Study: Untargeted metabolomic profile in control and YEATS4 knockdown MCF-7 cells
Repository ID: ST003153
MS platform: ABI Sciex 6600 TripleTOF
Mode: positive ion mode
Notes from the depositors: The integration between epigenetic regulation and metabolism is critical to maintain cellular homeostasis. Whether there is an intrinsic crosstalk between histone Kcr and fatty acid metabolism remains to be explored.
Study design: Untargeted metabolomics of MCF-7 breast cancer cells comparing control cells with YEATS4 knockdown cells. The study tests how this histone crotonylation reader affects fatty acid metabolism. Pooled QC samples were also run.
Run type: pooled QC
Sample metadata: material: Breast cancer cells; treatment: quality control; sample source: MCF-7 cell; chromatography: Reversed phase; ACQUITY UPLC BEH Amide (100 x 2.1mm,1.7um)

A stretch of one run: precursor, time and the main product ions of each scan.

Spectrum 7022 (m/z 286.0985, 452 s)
strong (>30%): 86.0994 87.1012 98.9865 125.0053 126.0035 209.0084
medium (5-30%): 71.0731 72.0766 184.9712 286.0996

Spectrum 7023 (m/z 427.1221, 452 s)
strong (>30%): 244.0501
medium (5-30%): 72.0825 86.0955 350.0343 368.0423 409.1059 427.1257
weak (<5%): 177.0399 231.0485 298.0600

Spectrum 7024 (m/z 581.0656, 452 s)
strong (>30%): 97.0303
medium (5-30%): 244.0479 405.0229
weak (<5%): 177.0025 184.0777 213.0219 227.0859 274.9850 293.0058 350.0343

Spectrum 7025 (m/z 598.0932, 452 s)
strong (>30%): 97.0317 405.0257
medium (5-30%): 274.9803 292.9914 307.0408
weak (<5%): 176.9988 209.0633 227.0732

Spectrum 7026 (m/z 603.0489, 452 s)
strong (>30%): 427.0125
medium (5-30%): 97.0317 405.0257
weak (<5%): 200.9365 249.0570 292.9938 296.9619 314.9691 329.0224 347.0432

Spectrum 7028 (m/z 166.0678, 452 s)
strong (>30%): 58.0688 71.0778 84.0049 86.0994 111.0104 120.0878 121.0430
medium (5-30%): 80.9723 103.0615 107.0557

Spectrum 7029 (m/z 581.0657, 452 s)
strong (>30%): 97.0317
medium (5-30%): 274.9872 405.0256
weak (<5%): 42.9407 71.0766 147.8565 227.0838 292.9986 307.0531 325.0551

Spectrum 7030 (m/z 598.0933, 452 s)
strong (>30%): 97.0317 405.0285
medium (5-30%): 274.9826 292.9937 307.0457
weak (<5%): 177.0006 209.0652 227.0753

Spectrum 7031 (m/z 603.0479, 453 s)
strong (>30%): 427.0095
medium (5-30%): 97.0303 405.0256
weak (<5%): 200.9364 227.0711 274.9826 296.9667 307.0457 329.0274 347.0379

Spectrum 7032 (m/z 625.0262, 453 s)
strong (>30%): 427.0124 448.9904
medium (5-30%): 184.0853 296.9740 314.9740 329.0300 347.0379 351.0077 369.0269 625.0269

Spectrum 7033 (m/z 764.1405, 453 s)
strong (>30%): 184.0796
weak (<5%): 86.0981

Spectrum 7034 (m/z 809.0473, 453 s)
strong (>30%): 97.0303 184.0796 405.0228
medium (5-30%): 274.9803 292.9962 307.0482 484.9965 809.0355
weak (<5%): 227.0795 501.0446

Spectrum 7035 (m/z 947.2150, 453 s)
strong (>30%): 367.1503
medium (5-30%): 405.0313 947.2163
weak (<5%): 163.0436 184.0834 485.0058 543.1835 622.5945 711.0739 809.0474

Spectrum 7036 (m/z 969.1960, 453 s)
strong (>30%): 367.1503 969.1937
medium (5-30%): 104.1113 184.0815 378.3478 389.1200 713.2041 793.1171
weak (<5%): 186.0891 217.7968

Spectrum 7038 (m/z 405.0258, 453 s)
strong (>30%): 97.0317
weak (<5%): 69.0358 113.0393 177.0025 178.9580 227.0753

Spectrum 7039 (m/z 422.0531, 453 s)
strong (>30%): 97.0317
weak (<5%): 113.0378 227.0753

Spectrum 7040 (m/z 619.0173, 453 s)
strong (>30%): 97.0317 442.9745
medium (5-30%): 227.0774
weak (<5%): 113.0407 177.0025 209.0734 312.9346 328.9306 330.9472 363.0043

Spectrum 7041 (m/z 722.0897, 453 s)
strong (>30%): 142.0314 546.0467
medium (5-30%): 318.0669 405.0172
weak (<5%): 44.0510 222.0023 274.9803 312.9222 351.1947 442.9863

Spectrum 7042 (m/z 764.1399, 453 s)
strong (>30%): 184.0796
weak (<5%): 86.0994

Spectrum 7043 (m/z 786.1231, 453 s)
strong (>30%): 184.0777
medium (5-30%): 610.0900
weak (<5%): 77.9918 86.1046 98.9893 206.0626 234.0876 293.1188 530.1124 786.1154

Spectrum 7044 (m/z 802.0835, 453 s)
strong (>30%): 184.0834 546.0730 626.0463 802.0870
medium (5-30%): 40.0300 86.0942 98.9837 112.8585 124.0252 222.0274

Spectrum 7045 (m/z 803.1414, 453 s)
strong (>30%): 223.0820
medium (5-30%): 134.0325 626.0463 627.0418
weak (<5%): 77.0822 88.0270 184.0815 405.0256 546.0828 547.0751

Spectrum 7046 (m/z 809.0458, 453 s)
strong (>30%): 405.0256
medium (5-30%): 97.0303 274.9896 292.9937 307.0432 484.9903 809.0355
weak (<5%): 223.0820 325.0576 501.0509

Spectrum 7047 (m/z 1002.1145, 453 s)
strong (>30%): 809.0554
medium (5-30%): 405.0285 729.0811 985.0833
weak (<5%): 97.0331 292.9962 325.0602 485.0181 501.0478 581.0766

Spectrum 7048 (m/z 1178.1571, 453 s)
strong (>30%): 809.0474
medium (5-30%): 405.0115 729.0848 985.0701
weak (<5%): 472.9217 581.0766 598.0939 649.0861 905.1379 1161.1245

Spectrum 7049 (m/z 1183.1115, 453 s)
strong (>30%): 603.0534 809.0394 831.0245 927.0992 1007.0694 1183.1174
medium (5-30%): 427.0095 671.0853 729.0735 751.0369

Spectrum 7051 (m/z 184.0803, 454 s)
strong (>30%): 71.0755 86.0995 98.9880 125.0055
medium (5-30%): 45.0359 60.0833 104.1114
weak (<5%): 80.9762 166.0689 184.0798

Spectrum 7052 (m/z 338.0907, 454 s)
strong (>30%): 86.0995 98.9880 125.0039
medium (5-30%): 60.0823 71.0755 104.1114
weak (<5%): 56.0498 80.9762 166.0707 184.0760

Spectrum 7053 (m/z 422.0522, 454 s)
strong (>30%): 97.0318
weak (<5%): 113.0364 177.0008 227.0756

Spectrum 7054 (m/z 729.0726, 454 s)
strong (>30%): 97.0318
medium (5-30%): 113.0379 227.0692 325.0580 405.0261
weak (<5%): 69.0394 176.9952 209.0634 292.9965 307.0534

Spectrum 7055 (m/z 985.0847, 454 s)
strong (>30%): 405.0261 809.0524
medium (5-30%): 97.0304 104.1129 184.0836 367.1534 485.0125 501.0546 729.0781 821.1172

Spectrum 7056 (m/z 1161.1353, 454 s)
strong (>30%): 729.0781 809.0403
medium (5-30%): 87.1222 162.8465 405.0204 485.0094 910.0035 985.0139 985.1241 1161.1211

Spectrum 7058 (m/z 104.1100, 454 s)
strong (>30%): 45.0350 58.0657 60.0823
medium (5-30%): 44.0501 59.0778 104.1129
weak (<5%): 47.9321 54.0851 56.0509 62.9323

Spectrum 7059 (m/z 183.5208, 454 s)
strong (>30%): 86.0995 98.9866 125.0039
medium (5-30%): 45.0350 60.0823 71.0755 104.1100
weak (<5%): 56.0509 80.9762 166.0671

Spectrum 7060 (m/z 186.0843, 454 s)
strong (>30%): 71.0755 86.0982 98.9880 100.9919 125.0055 127.0074
medium (5-30%): 45.0350 60.0823 88.1049 126.0068

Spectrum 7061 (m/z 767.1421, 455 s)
strong (>30%): 86.0982 127.0074 184.0798
medium (5-30%): 71.0755 72.0349 88.1062 100.9919 126.0052 185.0860 186.0816

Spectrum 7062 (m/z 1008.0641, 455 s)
strong (>30%): 428.0503
medium (5-30%): 184.0798 367.1507 604.0829 752.0973 832.0791
weak (<5%): 311.0558 348.0811 427.1174 430.3912

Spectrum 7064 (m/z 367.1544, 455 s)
strong (>30%): 184.0816
medium (5-30%): 104.1100
weak (<5%): 86.0994 125.0038

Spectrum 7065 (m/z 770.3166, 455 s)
strong (>30%): 184.0797
medium (5-30%): 104.1114
weak (<5%): 86.0981 125.0007

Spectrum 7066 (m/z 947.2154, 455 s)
strong (>30%): 367.1532
medium (5-30%): 947.2039
weak (<5%): 104.1100 184.0854

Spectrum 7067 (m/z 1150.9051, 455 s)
strong (>30%): 1150.8998
medium (5-30%): 367.1559
weak (<5%): 40.0043 184.0797 324.2450 434.1163 536.0410 738.3242 830.0610 900.4049

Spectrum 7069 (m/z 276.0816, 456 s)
strong (>30%): 84.0501
medium (5-30%): 85.0308 89.0081 97.0539 102.0553 110.9409 123.0552 130.0536 136.9411 152.0435

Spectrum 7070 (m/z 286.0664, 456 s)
strong (>30%): 60.0822 81.0698 86.0994 104.1100 184.0778 184.9751 209.0125
medium (5-30%): 130.0520 146.9847 194.0578

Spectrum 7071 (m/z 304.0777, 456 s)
strong (>30%): 184.0797
medium (5-30%): 60.0822 84.0462 86.1007 125.0038 146.9864 194.0500 206.0668 212.0631
weak (<5%): 166.0543

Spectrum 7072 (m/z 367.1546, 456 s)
strong (>30%): 184.0797
medium (5-30%): 104.1100
weak (<5%): 86.0994 125.0038

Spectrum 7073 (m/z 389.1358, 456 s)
strong (>30%): 184.0797
medium (5-30%): 104.1100 206.0607
weak (<5%): 86.0994 98.9865 125.0022 146.9847 152.0574

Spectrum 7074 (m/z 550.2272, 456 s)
strong (>30%): 367.1505
medium (5-30%): 104.1114 177.0381 184.0797 243.0544 421.1002
weak (<5%): 231.0614 275.0201 318.0746 475.1096

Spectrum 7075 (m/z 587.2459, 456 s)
strong (>30%): 180.0936
medium (5-30%): 184.0797 206.0647 367.1586 489.0970
weak (<5%): 104.1071 135.0678 231.0550 309.9536 551.0864

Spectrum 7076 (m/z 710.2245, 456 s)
strong (>30%): 389.1396
medium (5-30%): 104.1100 180.0973 206.0668
weak (<5%): 55.9615 70.9618 141.9293 146.9898 173.0831 710.2164

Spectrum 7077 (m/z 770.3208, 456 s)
strong (>30%): 184.0778
medium (5-30%): 363.1706 367.1559 389.1285 449.1157 770.3204
weak (<5%): 70.0696 148.8100 158.1444 661.7546

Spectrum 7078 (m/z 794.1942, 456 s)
strong (>30%): 184.0778 367.1586
medium (5-30%): 86.0942 104.1085 145.0792 159.0984 472.0238 473.0167 550.2257 589.3144

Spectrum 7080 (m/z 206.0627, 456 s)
strong (>30%): 86.0993
medium (5-30%): 56.0519 71.0754 146.9828
weak (<5%): 42.0310 60.0843 70.0660 83.0007 104.1084 111.0089

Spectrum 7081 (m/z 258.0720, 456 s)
strong (>30%): 86.0980 104.1084
medium (5-30%): 60.0811 71.0754 98.9864 125.0053 166.0650 176.0408 184.0795
weak (<5%): 44.0491

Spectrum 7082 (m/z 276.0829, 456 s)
strong (>30%): 84.0474 85.0347 98.9725 104.1127 136.9360 152.0347 166.0505 194.0439
medium (5-30%): 56.0529 70.0707

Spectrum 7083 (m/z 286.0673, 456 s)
strong (>30%): 84.0474 86.0993 104.1070 194.0518 209.0063 227.0202 268.0885
medium (5-30%): 152.0417 156.0306 166.9482

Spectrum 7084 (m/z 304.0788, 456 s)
strong (>30%): 86.0980 146.9862 184.0776
medium (5-30%): 60.0811 84.0449 125.0037 166.0578 194.0518 206.0605 212.0629

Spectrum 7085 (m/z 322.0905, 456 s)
strong (>30%): 84.0461 194.0518 212.0629
medium (5-30%): 85.0295 102.0566 130.0551 156.0341 166.0541 222.0504 240.0596

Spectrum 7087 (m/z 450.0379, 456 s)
strong (>30%): 200.9384
medium (5-30%): 97.0344 136.0658 152.0347 170.0475 216.9928 232.0899 250.1049 296.9569 314.9764

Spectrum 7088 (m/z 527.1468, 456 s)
strong (>30%): 206.0625
medium (5-30%): 146.9879
weak (<5%): 184.0795

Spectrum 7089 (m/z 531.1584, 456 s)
strong (>30%): 184.0795
medium (5-30%): 206.0625
weak (<5%): 86.0967 125.0037 146.9862

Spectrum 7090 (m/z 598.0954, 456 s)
strong (>30%): 97.0317 405.0255
medium (5-30%): 184.0776 227.0731 274.9848 292.9937 307.0382
weak (<5%): 113.0332 177.0080 209.0672

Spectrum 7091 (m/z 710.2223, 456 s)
strong (>30%): 389.1393
medium (5-30%): 104.1099 206.0646 405.0312
weak (<5%): 97.0303 111.9318 164.8466 184.0795 197.2343 205.8326

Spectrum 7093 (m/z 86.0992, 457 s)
strong (>30%): 56.0487
medium (5-30%): 40.0096 42.0356 43.0466 44.0193 52.0783 58.0699 60.0876 70.0660 71.0742

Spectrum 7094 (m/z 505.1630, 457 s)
strong (>30%): 184.0795
weak (<5%): 86.0980 125.0006

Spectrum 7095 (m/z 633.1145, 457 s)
strong (>30%): 184.0795
medium (5-30%): 286.0329 443.0690 572.1270
weak (<5%): 86.0967 98.9878 206.0585 400.4228 446.3557 449.9914

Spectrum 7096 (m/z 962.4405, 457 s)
strong (>30%): 962.4412
medium (5-30%): 435.2264 528.2081
weak (<5%): 104.1156 168.0668 184.0795 204.0963 367.1475 800.3922 864.2010

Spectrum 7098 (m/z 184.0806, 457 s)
strong (>30%): 71.0755 86.0994 98.9879 125.0038
medium (5-30%): 45.0349 60.0833 104.1099
weak (<5%): 80.9762 166.0687 184.0816

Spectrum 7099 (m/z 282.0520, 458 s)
strong (>30%): 71.0755 86.0994 98.9879 125.0038
medium (5-30%): 60.0822 104.1114 162.9504 184.0797
weak (<5%): 56.0498 166.0706

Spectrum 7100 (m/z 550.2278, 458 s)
strong (>30%): 104.1099 367.1559
medium (5-30%): 184.0797
weak (<5%): 177.0343 198.0939 231.0529 243.0522 421.1001 475.1126

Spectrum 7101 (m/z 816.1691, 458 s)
strong (>30%): 367.1532 816.1788
medium (5-30%): 104.1114 184.0835 193.9345 206.0728 389.1423 405.4077 469.1032 755.2334

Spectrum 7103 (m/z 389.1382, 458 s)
strong (>30%): 146.9863 206.0627
medium (5-30%): 86.0981 104.1099 122.0735 128.0738 152.0574 225.1313
weak (<5%): 84.0823 273.1517

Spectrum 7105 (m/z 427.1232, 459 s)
strong (>30%): 244.0500
medium (5-30%): 86.0980 350.0341 368.0475 409.1171
weak (<5%): 72.0825 104.1113 184.9692 198.0938 427.1198

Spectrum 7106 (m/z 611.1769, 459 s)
strong (>30%): 184.0796
weak (<5%): 86.0980 177.0398 187.1449 206.0585 244.0500 355.0847 356.0865 421.1027 550.1593

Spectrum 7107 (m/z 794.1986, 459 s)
strong (>30%): 367.1502
medium (5-30%): 104.1099 184.0815 389.1365
weak (<5%): 84.1041 235.0001 294.1278 297.1677 368.1554 469.1151

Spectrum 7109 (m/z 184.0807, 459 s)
strong (>30%): 71.0754 86.0993 98.9878 125.0037
medium (5-30%): 45.0349 60.0833 104.1099
weak (<5%): 80.9761 166.0686 184.0796

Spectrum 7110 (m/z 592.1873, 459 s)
strong (>30%): 86.0993 98.9878 125.0037
medium (5-30%): 60.0822 71.0754 104.1099
weak (<5%): 56.0498 80.9761 166.0686 184.0777

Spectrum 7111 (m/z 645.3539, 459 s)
strong (>30%): 72.0825 529.2972 578.8326 645.3569
medium (5-30%): 233.1209 515.2941 520.2892 529.7953 564.8290 579.3399

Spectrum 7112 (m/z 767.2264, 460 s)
strong (>30%): 184.0796
weak (<5%): 86.1033 104.1070 125.0037 217.0921 235.9339 249.2388 338.9047 367.1449 529.3037

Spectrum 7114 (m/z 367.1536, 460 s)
strong (>30%): 184.0799
medium (5-30%): 104.1101
weak (<5%): 86.0982 125.0040

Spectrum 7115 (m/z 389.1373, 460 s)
strong (>30%): 184.0799
medium (5-30%): 104.1101 146.9865 206.0609
weak (<5%): 86.0995 122.0752 125.0055 128.0756 152.0576 225.1294

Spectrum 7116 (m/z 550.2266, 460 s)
strong (>30%): 104.1101 367.1536
medium (5-30%): 184.0780
weak (<5%): 177.0327 198.0961 287.1778 421.1006 475.1040

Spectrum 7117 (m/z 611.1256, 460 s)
strong (>30%): 184.0780
medium (5-30%): 367.1536
weak (<5%): 86.0969 187.1510 206.0569 355.0748 356.0792 421.0949

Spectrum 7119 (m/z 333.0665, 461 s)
strong (>30%): 123.0569 124.0614 136.0644
medium (5-30%): 54.9735 84.0850 97.0346 136.9396 137.0695 232.9090 234.9144

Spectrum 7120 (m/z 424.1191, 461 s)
strong (>30%): 192.0371 259.0474
medium (5-30%): 156.0151 174.0276 214.0244 241.0344 260.0300 277.0587 295.0715 349.0836

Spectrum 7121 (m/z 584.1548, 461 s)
strong (>30%): 305.0376 380.0726 455.1106 509.1183 584.1543
medium (5-30%): 211.0250 231.0489 235.0307 277.0587 355.0828

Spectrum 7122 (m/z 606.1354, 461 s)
strong (>30%): 606.1299
medium (5-30%): 184.0856 211.0311 231.0553 305.0277 455.1136 477.0788 506.1230 509.1278 584.1577

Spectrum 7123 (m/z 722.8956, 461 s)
strong (>30%): 722.8949
medium (5-30%): 70.0650 131.9647 184.0818 218.1520 477.0850 529.0331 580.2682 606.1299
weak (<5%): 45.9468

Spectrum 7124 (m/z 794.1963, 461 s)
strong (>30%): 367.1483
medium (5-30%): 104.1086 184.0799 368.1561 722.8911 745.1110
weak (<5%): 171.0426 469.1251 723.3900 771.4138

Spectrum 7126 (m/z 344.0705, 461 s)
strong (>30%): 98.9881 104.1102
medium (5-30%): 86.1009 141.0153 152.0387 162.9544 170.0517 184.0782 215.0332 327.0786

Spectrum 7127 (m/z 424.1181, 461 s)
strong (>30%): 192.0392 214.0246 259.0477
medium (5-30%): 156.0153 162.0282 241.0391 260.0326 277.0614 295.0718 349.0788

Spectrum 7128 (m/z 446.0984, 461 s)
strong (>30%): 192.0412 259.0454 279.0698 317.0510 446.1048
medium (5-30%): 214.0246 260.0280 278.0822 295.0767 296.0963

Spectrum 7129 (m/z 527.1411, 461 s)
strong (>30%): 206.0612
medium (5-30%): 146.9850 184.0839
weak (<5%): 86.0996 104.1116 161.0315 162.0318 278.1010 317.0560 446.1077

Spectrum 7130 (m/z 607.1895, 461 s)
strong (>30%): 184.0782
weak (<5%): 509.0904

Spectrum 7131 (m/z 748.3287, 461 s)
strong (>30%): 184.0782 204.0949 366.1584 384.1635 528.2292 546.2322 731.3123
medium (5-30%): 138.0570 168.0764 730.3245

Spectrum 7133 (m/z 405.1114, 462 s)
strong (>30%): 97.0292
medium (5-30%): 104.1116 162.9633 184.0801 209.0597 222.0385 227.0738 288.0338 304.0373
weak (<5%): 41.0403

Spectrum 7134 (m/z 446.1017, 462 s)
strong (>30%): 279.0674 317.0560 446.1018
medium (5-30%): 167.0486 184.0820 221.0616 278.0799 296.0987 389.0851 401.0852

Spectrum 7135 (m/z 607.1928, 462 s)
strong (>30%): 184.0801
weak (<5%): 125.0025

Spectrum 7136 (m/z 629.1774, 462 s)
strong (>30%): 206.0612
medium (5-30%): 146.9884 184.0782
weak (<5%): 104.1145 367.1513 446.0899 531.0980 611.1509

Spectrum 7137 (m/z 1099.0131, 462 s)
strong (>30%): 1099.0177
medium (5-30%): 206.0672 367.1567 1001.2161
weak (<5%): 184.0878 342.2280 368.1538 533.9325 563.1920 814.3349

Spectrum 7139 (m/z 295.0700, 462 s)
strong (>30%): 86.0069 104.1115 116.0279 125.0039 156.0151 174.0238 184.0760 232.8381 233.8213 242.9210

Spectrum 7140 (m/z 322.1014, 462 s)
strong (>30%): 84.0476 130.0521 194.0501 212.0592 240.0666
medium (5-30%): 85.0296 102.0568 138.0238 156.0344 166.0526

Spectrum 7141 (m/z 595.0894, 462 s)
strong (>30%): 184.0779 206.0669 212.0531 224.0741 240.0600 259.1039
medium (5-30%): 84.0501 102.0554 130.0585 138.0205

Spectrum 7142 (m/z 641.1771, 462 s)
strong (>30%): 437.1026 512.1351 566.1433 641.1805
medium (5-30%): 70.0685 171.1234 172.0107 179.0541 368.1559 409.1035

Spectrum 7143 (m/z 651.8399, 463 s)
strong (>30%): 178.0044 184.0837 206.0629 207.0708 308.0961 455.9503 480.9850 492.0950 511.8775 512.1287

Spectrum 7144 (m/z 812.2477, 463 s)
strong (>30%): 389.1316
medium (5-30%): 70.0685 86.0969 104.1057 184.0760 204.0946 367.1589 541.3287 583.4750 709.7264

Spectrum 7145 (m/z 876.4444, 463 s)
strong (>30%): 876.4456
medium (5-30%): 812.0374 812.2336 859.4125
weak (<5%): 136.0775 142.1840 389.1371 811.8531 812.4539 858.4570

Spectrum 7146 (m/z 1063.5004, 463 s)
strong (>30%): 876.4456 1063.5078
medium (5-30%): 204.0845 367.1562 811.8611 812.0374 845.4904 859.4579 1054.6443
weak (<5%): 184.0818

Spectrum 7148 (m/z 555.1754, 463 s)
strong (>30%): 297.0858 409.0979 426.1277 537.1612 538.1551 555.1821
medium (5-30%): 104.1100 184.0818 231.0573 235.0306

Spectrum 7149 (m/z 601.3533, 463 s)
strong (>30%): 407.2438 504.3001 601.3608
medium (5-30%): 70.0649 104.1129 116.0748 213.1227 310.1865 485.0714 503.0953

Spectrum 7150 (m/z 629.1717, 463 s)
strong (>30%): 206.0629
medium (5-30%): 146.9933 184.0837 629.1771
weak (<5%): 104.1100 178.0401 184.9121 310.1939 407.2410 601.3643

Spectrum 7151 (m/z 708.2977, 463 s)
strong (>30%): 204.0926 222.1052
medium (5-30%): 126.0541 163.0636 184.0837 366.1524 367.1400 384.1630 546.2281 690.2914

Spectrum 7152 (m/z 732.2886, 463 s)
strong (>30%): 70.0673 86.1008 157.0701 184.0837 204.0906 234.1266 236.9888 241.1718 327.1264 367.1508

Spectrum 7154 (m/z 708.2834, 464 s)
strong (>30%): 204.0928 222.1054 384.1634
medium (5-30%): 126.0590 138.0586 163.0619 168.0745 366.1555 528.2159 546.2319

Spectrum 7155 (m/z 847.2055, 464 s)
strong (>30%): 184.0781
medium (5-30%): 70.0662 72.0827 725.1642
weak (<5%): 86.0996 104.0556 136.0793 204.0888 367.1485 424.1171

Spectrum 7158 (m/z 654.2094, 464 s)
strong (>30%): 654.2070
medium (5-30%): 171.0813 355.0856 484.1375 487.1138 525.1552 550.1442 562.1516 636.2087 637.1804

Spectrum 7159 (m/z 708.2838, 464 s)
strong (>30%): 204.0948 222.1033 366.1528 384.1661
medium (5-30%): 126.0590 168.0727 184.0743 528.2224 546.2023 654.2106

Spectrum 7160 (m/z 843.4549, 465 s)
strong (>30%): 70.0697 72.0839 86.0996 184.0781 302.1654 332.6939 355.2180 367.1485 429.2350 777.9583

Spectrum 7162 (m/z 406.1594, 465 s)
strong (>30%): 84.0451 102.0583 130.0554 148.0671 184.0838 214.0800 277.1174
medium (5-30%): 168.0727 196.0720 260.0891
